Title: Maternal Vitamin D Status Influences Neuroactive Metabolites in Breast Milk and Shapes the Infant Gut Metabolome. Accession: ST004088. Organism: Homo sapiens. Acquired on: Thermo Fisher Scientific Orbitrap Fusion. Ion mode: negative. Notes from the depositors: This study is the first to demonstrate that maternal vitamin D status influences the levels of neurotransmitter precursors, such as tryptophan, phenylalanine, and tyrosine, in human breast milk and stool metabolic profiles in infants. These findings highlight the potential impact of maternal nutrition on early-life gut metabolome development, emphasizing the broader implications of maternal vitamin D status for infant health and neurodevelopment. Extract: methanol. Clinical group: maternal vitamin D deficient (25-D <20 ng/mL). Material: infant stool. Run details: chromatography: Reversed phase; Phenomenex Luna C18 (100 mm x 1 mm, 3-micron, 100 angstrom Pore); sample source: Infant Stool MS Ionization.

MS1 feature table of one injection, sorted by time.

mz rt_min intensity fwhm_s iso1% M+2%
405.2675 19.75 1.8e4 82 - -
144.0666 19.77 6.3e4 13 - -
362.9551 19.79 2.2e4 4 - -
112.9855 19.80 8.5e4 2 - -
117.0192 19.80 5.0e4 5 - -
117.9286 19.80 4.3e4 2 - -
146.9233 19.80 2.6e4 16 - -
112.9855 19.82 8.8e4 6 - -
145.9307 19.82 5.9e4 17 - -
383.3276 19.83 1.7e4 8 - -
429.1950 19.85 5.0e4 17 - -
213.9638 19.86 9.0e4 10 - -
117.9286 19.88 4.4e4 7 - -
145.0506 19.88 4.3e4 13 - -
362.9828 19.88 2.6e4 11 - -
202.0715 19.88 1.9e4 4 - -
362.9555 19.89 2.7e4 12 - -
361.1630 19.89 1.8e4 9 - -
369.9797 19.90 6.2e4 9 9 -
115.9206 19.90 3.3e4 24 - -
311.2227 19.90 2.0e4 10 - -
313.2384 19.90 2.0e4 16 - -
146.9386 19.91 5.4e4 89 - -
112.9855 19.92 8.5e4 5 - -
117.9286 19.96 4.4e4 3 - -
362.9561 19.98 2.4e4 10 - -
295.1549 19.99 3.0e4 10 - -
112.9855 20.01 8.4e4 4 - -
144.0666 20.02 6.1e4 7 - -
202.0716 20.02 1.8e4 6 - -
213.9638 20.02 1.2e5 20 - -
459.2963 20.02 6.8e4 10 25 5
117.9286 20.02 4.7e4 4 - -
595.3848 20.02 2.1e4 10 - -
146.9233 20.03 2.0e4 2 - -
174.9561 20.04 6.5e4 10 - -
117.0192 20.05 5.0e4 6 - -
129.0557 20.05 7.5e4 12 - -
144.0665 20.05 5.8e4 3 - -
362.9585 20.05 1.7e4 4 - -
362.9565 20.06 2.3e4 12 - -
146.9233 20.06 1.9e4 3 - -
145.0506 20.09 4.1e4 5 - -
117.9286 20.11 4.6e4 5 - -
481.3534 20.11 1.9e4 9 - -
362.9823 20.12 2.6e4 6 - -
146.9233 20.13 2.0e4 2 - -
144.0666 20.13 5.7e4 8 - -
174.9561 20.15 6.0e4 10 - -
117.9286 20.16 4.4e4 5 - -
129.0556 20.17 6.7e4 2 - -
117.0192 20.17 5.4e4 6 - -
112.9855 20.18 8.7e4 6 - -
339.1808 20.18 2.6e4 10 - -
129.0557 20.21 6.5e4 6 - -
459.2727 20.22 5.6e4 10 28 -
169.9927 20.22 4.4e4 103 - -
180.9894 20.22 2.3e4 910 - -
391.2852 20.23 9.3e4 9 28 4
362.9824 20.23 2.5e4 9 - -
427.2619 20.23 2.3e4 10 - -
537.2157 20.23 2.0e4 10 42 61
582.2129 20.23 1.9e4 10 48 -
362.9554 20.27 2.5e4 12 - -
117.9286 20.29 4.8e4 5 - -
112.9855 20.29 8.2e4 2 - -
117.0192 20.31 5.1e4 8 - -
146.9233 20.32 2.1e4 6 - -
145.0506 20.33 3.6e4 5 - -
362.9826 20.33 2.5e4 20 - -
145.9307 20.34 5.9e4 66 - -
202.0714 20.34 1.8e4 5 - -
112.9855 20.36 9.2e4 10 - -
129.0557 20.37 6.4e4 7 - -
176.8433 20.37 3.1e4 67 - -
117.9286 20.38 4.8e4 3 - -
115.9206 20.38 3.5e4 7 - -
362.9554 20.38 2.5e4 7 - -
429.1950 20.39 2.0e4 17 - -
146.9233 20.41 2.3e4 5 - -
117.9286 20.42 4.7e4 4 - -
362.9564 20.44 2.5e4 11 - -
146.9233 20.44 2.6e4 4 - -
112.9856 20.46 8.2e4 3 - -
115.9206 20.47 4.2e4 6 - -
231.9317 20.48 4.3e4 401 - -
117.9286 20.49 5.3e4 5 - -
100.9335 20.50 2.9e4 138 - -
146.9233 20.50 2.5e4 6 - -
202.0711 20.53 1.9e4 8 - -
117.0192 20.54 5.2e4 9 - -
115.9206 20.54 3.8e4 10 - -
427.1793 20.54 1.8e4 21 26 -
180.8400 20.55 2.3e4 79 - -
192.9288 20.55 3.8e4 86 - -
144.0666 20.56 6.3e4 24 - -
145.0506 20.56 3.8e4 9 - -
344.1565 20.58 2.3e4 30 - -
362.9558 20.60 2.6e4 6 - -
112.9855 20.61 9.2e4 6 - -
117.9286 20.61 4.7e4 4 - -
362.9838 20.61 2.5e4 7 - -
362.9555 20.62 2.4e4 6 - -
117.0192 20.63 5.1e4 8 - -
481.3535 20.64 2.0e4 11 - -
174.9561 20.65 6.9e4 10 - -
117.9286 20.65 4.7e4 3 - -
443.1743 20.65 1.8e4 19 - -
162.9824 20.69 4.2e4 34 - -
146.9233 20.69 2.1e4 5 - -
218.9861 20.69 1.7e4 150 - -
112.9855 20.71 9.2e4 5 - -
362.9558 20.71 2.7e4 18 - -
190.9284 20.72 1.0e5 318 - -
146.9233 20.72 2.1e4 4 - -
117.9286 20.74 4.7e4 4 - -
311.1685 20.74 2.2e4 268 - -
145.0506 20.75 4.0e4 14 - -
112.9855 20.76 9.0e4 5 - -
115.9206 20.78 3.5e4 7 - -
362.9585 20.80 1.9e4 2 - -
500.2687 20.82 8.9e4 14 29 4
315.2538 20.82 3.0e4 11 21 -
447.3114 20.82 2.0e4 9 34 -
162.9824 20.83 4.5e4 350 - -
313.2383 20.84 2.0e4 10 - -
146.9233 20.85 2.3e4 6 - -
362.9831 20.86 2.3e4 7 - -
117.9286 20.88 4.8e4 4 - -
115.9206 20.89 3.7e4 12 - -
112.9855 20.91 9.5e4 6 - -
129.0557 20.92 6.7e4 40 - -
362.9555 20.94 2.5e4 7 - -
146.9233 20.95 2.2e4 5 - -
117.9286 20.97 5.0e4 4 - -
144.0666 20.98 6.0e4 10 - -
112.9855 21.01 9.3e4 10 - -
463.3064 21.01 1.9e4 10 34 -
145.0506 21.01 3.4e4 3 - -
146.9233 21.01 2.2e4 2 - -
362.9825 21.04 2.4e4 22 - -
117.9286 21.05 5.1e4 5 - -
146.9233 21.05 2.3e4 6 - -
362.9555 21.06 2.6e4 5 - -
144.0666 21.08 5.8e4 4 - -
117.0192 21.08 4.9e4 8 - -
493.2936 21.10 1.7e4 181 - -
202.0714 21.11 1.9e4 3 - -
112.9855 21.12 8.7e4 5 - -
112.9856 21.13 8.8e4 2 - -
145.0506 21.14 4.0e4 11 - -
117.0192 21.15 4.9e4 3 - -
129.0556 21.16 6.0e4 2 - -
146.9233 21.16 2.2e4 4 - -
174.9561 21.16 6.4e4 15 - -
362.9559 21.16 2.6e4 15 - -
146.9233 21.20 2.4e4 2 - -
112.9855 21.22 9.4e4 14 - -
146.9386 21.22 5.8e4 50 - -
145.0506 21.24 3.7e4 4 - -
129.0557 21.25 6.6e4 13 - -
174.9561 21.26 6.5e4 16 - -
283.1914 21.26 2.0e4 40 - -
315.2538 21.27 1.0e5 10 19 -
362.9560 21.29 2.5e4 9 - -
145.0506 21.30 3.5e4 3 - -
115.9206 21.31 3.7e4 3 - -
117.9286 21.34 5.2e4 17 - -
398.2657 21.35 6.7e4 11 20 -
117.0192 21.35 4.6e4 2 - -
362.9551 21.35 2.7e4 7 - -
258.9159 21.38 1.7e4 140 - -
362.9828 21.38 2.5e4 11 - -
115.9206 21.39 3.5e4 3 - -
145.0506 21.39 3.3e4 9 - -
117.9286 21.41 5.0e4 3 - -
389.0908 21.41 1.9e4 18 - -
129.0557 21.44 5.5e4 6 - -
146.9386 21.44 5.9e4 6 - -
146.9233 21.45 2.3e4 5 - -
112.9855 21.47 9.0e4 5 - -
362.9828 21.49 2.7e4 16 - -
145.9307 21.50 4.6e4 79 - -
180.8401 21.50 1.8e4 66 - -
192.9288 21.50 4.0e4 86 - -
112.9855 21.52 8.6e4 5 - -
129.0557 21.52 5.6e4 10 - -
117.0192 21.53 4.6e4 7 - -
540.3308 21.53 7.5e4 10 27 -
115.9206 21.53 3.9e4 6 - -
472.8820 21.53 2.5e4 10 - -
474.8791 21.55 5.3e4 11 13 70
478.8732 21.55 1.8e4 12 - -
530.2794 21.56 4.2e4 18 27 -
428.8734 21.56 3.4e4 10 12 -
145.0506 21.57 3.7e4 22 - -
117.9286 21.59 5.5e4 12 - -
430.8705 21.59 2.3e4 11 - -
202.0711 21.60 1.8e4 3 - -
112.9855 21.62 9.3e4 7 - -
